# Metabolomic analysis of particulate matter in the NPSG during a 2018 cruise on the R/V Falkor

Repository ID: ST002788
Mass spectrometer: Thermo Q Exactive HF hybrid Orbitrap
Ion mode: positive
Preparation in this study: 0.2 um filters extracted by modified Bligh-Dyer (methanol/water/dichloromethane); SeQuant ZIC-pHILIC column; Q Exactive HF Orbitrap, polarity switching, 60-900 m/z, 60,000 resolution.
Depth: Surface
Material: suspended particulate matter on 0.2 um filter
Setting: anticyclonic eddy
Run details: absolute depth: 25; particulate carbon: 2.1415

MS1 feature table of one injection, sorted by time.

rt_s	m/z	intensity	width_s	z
208	448.291	4.6e4	8	-
208	284.149	4.5e4	9	-
209	221.118	5.1e4	8	-
209	73.532	5.0e4	7	-
211	152.082	5.7e4	51	-
212	523.070	7.7e4	12	-
212	269.100	6.9e4	17	-
212	331.175	6.0e4	28	-
212	140.107	4.4e4	11	-
213	272.092	3.2e5	16	-
213	295.071	9.1e4	12	-
213	183.138	8.1e4	319	-
213	568.128	6.6e4	8	-
213	410.275	6.2e4	66	-
213	139.086	6.1e4	74	-
213	448.254	5.6e4	29	-
213	299.185	5.1e4	30	-
213	243.159	5.0e4	12	-
213	295.190	4.8e4	12	-
213	147.081	4.7e4	9	-
214	365.237	6.0e4	54	-
214	385.221	5.5e4	6	-
214	309.168	5.4e4	17	-
214	113.071	4.9e4	5	-
214	231.116	4.9e4	14	-
214	223.096	4.5e4	19	-
215	335.190	6.6e4	111	-
215	105.045	5.8e4	29	-
215	318.155	5.3e4	19	-
215	368.228	5.2e4	10	-
215	284.197	4.9e4	5	-
217	207.138	7.3e4	162	-
217	228.131	5.5e4	53	-
217	250.892	5.5e4	11	-
217	383.205	5.3e4	12	-
218	193.122	2.0e5	432	-
218	383.400	5.3e4	8	-
218	131.107	5.3e4	9	-
218	322.223	5.2e4	21	-
218	119.069	4.2e4	6	-
218	321.211	5.9e4	22	-
218	102.128	5.8e4	20	-
218	329.196	5.5e4	54	-
218	220.118	5.2e4	9	-
219	380.901	6.0e4	29	-
219	239.089	5.1e4	29	-
219	221.154	4.0e4	8	-
220	240.123	5.0e4	17	-
220	172.116	4.9e4	18	-
221	336.326	5.7e4	15	-
221	335.978	5.0e4	17	-
221	139.087	4.9e4	9	-
222	334.944	6.0e4	29	-
222	367.173	4.8e4	13	-
223	151.123	1.5e5	475	-
223	363.221	6.1e4	58	-
223	374.254	5.9e4	33	-
223	137.069	5.7e4	4	-
223	295.190	5.5e4	10	-
223	203.092	5.3e4	17	-
223	381.231	4.7e4	11	-
223	259.154	4.5e4	5	-
223	114.111	4.3e4	4	-
224	115.087	7.5e4	17	-
224	284.149	4.4e4	15	-
224	107.050	4.1e4	7	-
225	289.165	5.7e4	25	-
225	143.107	4.7e4	6	-
225	343.211	4.4e4	9	-
225	141.055	4.3e4	9	-
226	284.197	4.6e4	9	-
227	433.095	1.4e5	16	-
227	141.114	1.1e5	17	-
227	227.090	5.4e4	76	-
227	173.117	5.3e4	44	-
227	307.194	4.6e4	10	-
228	139.053	3.3e5	16	-
228	120.033	8.9e4	16	-
228	160.038	6.5e4	9	-
228	60.065	6.2e4	18	-
229	386.043	5.8e4	6	-
229	167.118	5.0e4	9	-
229	357.152	4.6e4	11	-
230	159.117	5.7e4	91	-
231	198.113	6.7e4	148	-
231	448.291	5.3e4	12	-
232	251.985	5.3e4	27	-
232	285.030	5.1e4	9	-
232	147.081	5.0e4	6	-
234	233.915	2.9e5	82	-
234	402.249	6.1e4	130	-
234	273.170	5.3e4	14	-
234	248.186	4.7e4	8	-
235	103.956	8.7e4	207	-
235	318.155	5.1e4	19	-
235	332.243	5.0e4	12	-
235	122.072	5.0e4	12	-
236	237.911	5.8e4	42	-
236	106.066	5.6e4	67	-
236	101.108	5.6e4	12	-
237	313.126	6.8e4	127	-
237	330.228	6.7e4	34	-
237	432.259	6.1e4	145	-
237	274.936	5.6e4	9	-
237	362.254	4.8e4	26	-
237	96.089	4.8e4	16	-
238	87.056	4.6e4	13	-
239	235.913	2.6e5	82	-
239	411.989	6.8e4	21	-
239	288.217	5.0e4	35	-
239	464.286	4.6e4	7	-
240	114.066	1.3e5	17	-
240	268.155	5.5e4	10	-
240	114.111	5.2e4	23	-
241	139.086	5.7e4	19	-
241	357.968	5.1e4	12	-
242	195.081	1.0e5	56	-
242	247.167	5.6e4	97	-
242	448.254	5.4e4	30	-
242	357.152	5.4e4	5	-
242	339.142	5.2e4	33	-
242	113.071	5.0e4	12	-
242	137.108	4.9e4	7	-
243	181.170	1.9e5	505	-
243	133.084	7.2e4	15	-
243	127.112	5.2e4	14	-
243	71.050	4.5e4	8	-
243	84.081	4.3e4	7	-
243	157.170	4.3e4	9	-
244	134.090	1.1e5	13	-
244	196.083	7.6e4	17	-
244	180.096	7.3e4	9	-
244	182.109	6.1e4	11	-
244	315.142	5.6e4	22	-
244	334.944	4.9e4	7	-
244	383.399	4.2e4	10	-
245	119.069	5.1e4	5	-
245	142.123	5.1e4	23	-
246	184.097	6.2e4	51	-
246	221.117	5.7e4	25	-
246	243.159	5.2e4	15	-
246	232.118	4.9e4	7	-
247	154.123	8.7e4	416	-
247	131.107	6.4e4	12	-
247	383.205	6.1e4	30	-
247	339.179	5.5e4	13	-
247	159.117	5.3e4	20	-
247	336.326	4.9e4	6	-
247	244.191	4.7e4	6	-
247	227.090	4.6e4	11	-
248	105.043	7.2e4	60	-
248	135.097	5.3e4	9	-
248	448.291	4.6e4	9	-
251	223.096	5.0e4	19	-
252	137.046	6.7e4	19	-
253	231.116	5.9e4	26	-
254	158.118	1.2e5	39	-
254	146.118	7.8e4	20	-
254	87.056	4.9e4	9	-
254	110.072	1.5e5	36	-
254	168.088	6.1e4	12	-
254	310.186	4.5e4	4	-
254	281.174	4.3e4	14	-
255	398.873	8.2e4	82	-
255	334.944	5.9e4	14	-
255	143.107	5.1e4	35	-
256	181.122	2.8e5	455	-
256	149.060	5.7e4	16	-
256	140.107	5.4e4	34	-
256	321.210	5.0e4	9	-
256	248.186	4.8e4	7	-
256	310.310	4.8e4	17	-
256	230.175	4.5e4	16	-
256	137.107	4.4e4	9	-
257	151.075	1.0e5	429	-
257	73.532	5.8e4	48	-
257	152.082	5.8e4	20	-
257	332.243	5.2e4	15	-
258	172.116	5.3e4	20	-
259	120.081	1.9e5	20	-
259	166.144	6.1e4	52	-
260	166.086	2.8e5	29	-
260	126.066	1.5e5	270	-
260	225.149	9.2e4	299	-
260	271.190	6.7e4	41	-
260	202.108	6.3e4	151	-
260	289.165	6.0e4	50	-
260	140.143	5.7e4	40	-
260	322.222	5.6e4	42	-
260	339.142	5.0e4	13	-
260	380.900	5.0e4	18	-
260	268.155	4.8e4	11	-
261	330.227	5.3e4	17	-
261	223.097	4.4e4	7	-
261	126.092	4.3e4	13	-
262	154.053	3.5e5	14	-
262	411.989	5.8e4	20	-
262	243.159	5.4e4	8	-
262	220.118	4.8e4	30	-
262	218.102	4.0e4	6	-
263	195.027	6.3e4	10	-
263	448.291	4.3e4	7	-
263	313.143	4.1e4	6	-
264	128.131	8.0e4	15	-
264	181.031	5.7e4	10	-
265	174.137	8.6e4	19	-
265	256.155	4.9e4	7	-
265	478.301	4.2e4	9	-
266	299.148	1.0e5	406	-
266	410.275	5.9e4	24	-
266	87.056	5.4e4	13	-
266	339.142	5.3e4	10	-
267	365.237	5.4e4	29	-
267	464.286	5.4e4	19	-
267	336.326	5.0e4	20	-
268	174.022	3.1e5	15	-
268	331.175	5.6e4	65	-
268	240.123	5.4e4	37	-
268	227.090	5.2e4	27	-
269	167.118	5.3e4	12	-
269	367.173	4.5e4	11	-
270	307.195	4.8e4	35	-
270	385.221	4.8e4	6	-
271	334.944	5.7e4	5	-
271	141.054	5.7e4	24	-
271	149.060	4.7e4	8	-
271	119.069	4.5e4	32	-
271	318.028	4.3e4	12	-
272	127.112	6.3e4	22	-
273	310.186	4.2e4	6	-
273	309.131	4.0e4	7	-
274	192.123	1.2e5	24	-
274	362.253	5.7e4	18	-
274	173.117	5.3e4	19	-
274	244.191	5.1e4	19	-
274	381.231	4.6e4	16	-
275	143.107	5.7e4	35	-
275	136.076	5.2e4	11	-
276	142.123	4.9e4	19	-
277	107.967	1.2e5	15	-
277	398.994	7.3e4	127	-
277	319.895	6.2e4	10	-
277	142.086	5.7e4	31	-
277	131.107	4.5e4	7	-
277	155.082	4.5e4	9	-
278	238.107	1.1e5	26	-
278	285.144	9.0e4	22	-
278	181.031	5.3e4	5	-
278	232.118	5.1e4	23	-
278	208.939	4.8e4	6	-
278	339.179	4.7e4	11	-
278	323.147	4.3e4	8	-
278	253.924	4.0e4	5	-
279	159.117	5.9e4	16	-
279	268.155	5.5e4	7	-
281	151.148	7.7e4	419	-
281	96.089	5.7e4	38	-
281	310.310	4.1e4	9	-
282	282.279	3.2e5	432	-
282	336.326	6.0e4	36	-
282	315.142	5.8e4	58	-
282	200.128	4.7e4	27	-
282	221.154	4.4e4	6	-
282	339.142	4.3e4	10	-
283	297.169	8.5e4	429	-
283	83.050	6.4e4	65	-
283	102.128	5.7e4	75	-
283	332.243	5.4e4	12	-
283	313.143	5.2e4	33	-
283	448.291	4.3e4	14	-
284	149.060	4.8e4	9	-
285	365.237	5.7e4	32	-
286	159.028	1.9e5	20	-
286	411.989	6.0e4	14	-
286	204.079	5.9e4	15	-
286	309.168	5.1e4	7	-
286	284.149	4.8e4	20	-
286	184.097	4.8e4	15	-
287	262.165	3.1e5	474	-
287	99.081	1.7e5	446	-
287	313.163	1.2e5	436	-
287	227.212	8.1e4	325	-
287	182.118	5.6e4	19	-
287	71.050	5.1e4	16	-
287	243.159	4.7e4	22	-
287	321.211	4.6e4	11	-
288	385.221	5.1e4	12	-
288	117.103	5.6e4	13	-
288	270.170	4.7e4	7	-
288	104.107	4.6e4	10	-
289	250.080	6.5e4	11	-
289	383.205	5.8e4	31	-
290	228.098	8.8e4	16	-
290	137.107	4.5e4	6	-
290	157.170	4.1e4	10	-
291	73.532	6.0e4	27	-
292	268.154	5.8e4	19	-
292	396.223	5.8e4	17	-
294	161.999	5.5e4	23	-
296	150.078	8.0e4	17	-
296	147.080	4.9e4	7	-
296	137.133	4.3e4	7	-
297	91.030	1.1e5	434	-
298	152.082	5.6e4	51	-
299	127.076	2.3e5	255	-
299	232.118	5.3e4	7	-
299	113.071	5.1e4	13	-
299	173.081	5.0e4	6	-
299	149.060	4.4e4	11	-
300	145.105	1.6e5	16	-
300	271.190	6.6e4	28	-
300	240.142	4.9e4	19	-
300	243.159	4.6e4	10	-
301	273.170	6.9e4	106	-
301	288.217	5.3e4	40	-
301	334.944	5.1e4	10	-
301	281.174	5.0e4	21	-
302	352.197	1.0e5	431	-
302	368.228	6.9e4	58	-
302	241.003	5.2e4	10	-
302	330.227	5.1e4	14	-
302	119.069	4.7e4	9	-
303	101.108	5.8e4	83	-
303	141.055	5.7e4	42	-
303	223.097	5.6e4	39	-
303	126.092	4.4e4	8	-
304	149.096	1.2e5	435	-
304	181.031	5.5e4	31	-
304	367.173	4.8e4	6	-
304	98.097	4.8e4	9	-
304	353.236	4.7e4	12	-
305	237.148	1.3e5	359	-
305	98.069	8.1e4	417	-
305	73.532	6.4e4	9	-
305	339.180	5.7e4	24	-
305	161.133	5.4e4	12	-
305	221.154	4.8e4	12	-
305	309.131	4.6e4	15	-
306	225.112	1.7e5	440	-
306	271.115	1.6e5	392	-
306	322.222	6.6e4	44	-
306	127.112	6.0e4	46	-
307	300.181	7.1e4	96	-
307	362.254	5.4e4	16	-
307	410.275	5.3e4	19	-
307	332.243	4.8e4	12	-
308	316.176	8.9e4	296	-
308	153.102	6.2e4	77	-
309	199.097	1.8e5	339	-
309	209.117	1.4e5	445	-
309	177.127	1.1e5	422	-
309	253.180	7.5e4	261	-
309	448.291	5.8e4	9	-
309	331.175	5.7e4	38	-
309	147.984	5.3e4	39	-
309	317.159	5.1e4	15	-
309	218.103	4.6e4	13	-
309	384.110	1.6e5	19	-
309	315.180	8.0e4	431	-
309	285.030	7.0e4	88	-
309	429.005	7.0e4	22	-
309	231.116	6.8e4	52	-
309	131.107	6.6e4	15	-
309	301.139	6.5e4	18	-
309	398.873	6.4e4	5	-
310	77.073	6.3e4	14	-
311	151.144	3.1e5	13	-
311	374.254	5.9e4	85	-
311	140.107	5.4e4	19	-
311	71.050	5.2e4	7	-
311	284.149	4.6e4	6	-
312	401.125	3.1e5	15	-
312	326.056	2.3e5	22	-
312	135.117	1.1e5	440	-
312	310.186	5.7e4	9	-
313	196.064	6.2e4	11	-
313	143.107	6.0e4	7	-
313	173.117	5.7e4	9	-
313	149.060	5.2e4	5	-
313	83.050	5.2e4	9	-
313	83.086	5.0e4	6	-
313	119.069	4.4e4	8	-
315	197.122	5.3e4	11	-
316	404.228	7.5e4	306	-
316	289.165	5.4e4	36	-
317	199.133	9.4e4	301	-
317	139.086	6.3e4	58	-
317	117.103	5.7e4	4	-
318	130.159	3.2e5	26	-
318	313.996	1.4e5	251	-
318	299.185	6.2e4	108	-
320	290.160	2.9e5	433	-
320	276.144	2.0e5	428	-
320	167.143	7.7e4	415	-
320	239.089	7.2e4	37	-
320	93.041	6.6e4	62	-
320	207.138	6.1e4	11	-
320	189.123	6.0e4	15	-
320	317.159	5.7e4	13	-
320	184.064	3.6e5	15	-
